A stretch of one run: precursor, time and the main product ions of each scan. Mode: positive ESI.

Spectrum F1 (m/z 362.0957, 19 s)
m/z 291.0392 | 39; 279.0361 | 90; 261.0264 | 176; 243.0137 | 48; 219.0147 | 74; 203.0502 | 999; 201.0054 | 98; 200.0407 | 95; 191.0384 | 93; 189.0041 | 53; 185.0400 | 225; 182.9940 | 73; 182.0317 | 76; 170.9932 | 110; 161.0265 | 54; 158.9951 | 119; 155.0260 | 46; 146.0216 | 42; 145.0478 | 176; 127.0368 | 274; 97.0263 | 69; 85.0275 | 94

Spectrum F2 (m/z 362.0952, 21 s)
m/z 279.0341 | 116; 261.0253 | 151; 243.0157 | 112; 219.0084 | 43; 213.0065 | 41; 203.0505 | 999; 201.0050 | 91; 200.0404 | 122; 191.0361 | 105; 189.0042 | 73; 185.0409 | 154; 182.0300 | 51; 163.0612 | 39; 161.0251 | 44; 158.9919 | 129; 145.0469 | 141; 143.0027 | 40; 127.0372 | 350; 115.0379 | 39; 98.9756 | 49; 97.0262 | 112; 85.0274 | 113

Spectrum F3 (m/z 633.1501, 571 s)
m/z 633.1489 | 999; 373.0954 | 23; 361.0285 | 29; 358.0739 | 28; 357.0646 | 98; 356.0612 | 33; 355.0695 | 55; 343.0053 | 23; 301.0557 | 38; 300.0627 | 33; 287.0013 | 28; 282.0535 | 33; 281.0463 | 27; 267.0016 | 33; 225.0406 | 30; 223.0629 | 38; 73.0439 | 29

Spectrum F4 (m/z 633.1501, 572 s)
m/z 633.1517 | 999; 357.0604 | 70; 356.0674 | 96; 355.0745 | 60; 223.0625 | 55

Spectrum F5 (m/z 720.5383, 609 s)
m/z 720.5390 | 999

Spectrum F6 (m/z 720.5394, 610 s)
m/z 720.5388 | 999; 719.5424 | 32

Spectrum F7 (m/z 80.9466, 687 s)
m/z 80.9463 | 999

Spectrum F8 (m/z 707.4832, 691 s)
m/z 705.7995 | 16; 705.4644 | 28; 641.5000 | 103; 640.4988 | 412; 639.4958 | 999; 325.2101 | 23; 90.9750 | 25

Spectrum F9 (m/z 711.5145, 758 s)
m/z 646.5297 | 14; 645.5331 | 107; 644.5298 | 458; 643.5258 | 999; 327.2257 | 26; 90.9754 | 25

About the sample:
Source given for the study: food metagenome
Mass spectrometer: maXis
Extract: ethanol-water (19:1)
Material: Peanut_butter
Food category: food_source_plant
Setting: solid material, frozen
Method: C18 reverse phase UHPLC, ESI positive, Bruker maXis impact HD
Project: GFOP - Food - Beverage - Data set 1
Keywords: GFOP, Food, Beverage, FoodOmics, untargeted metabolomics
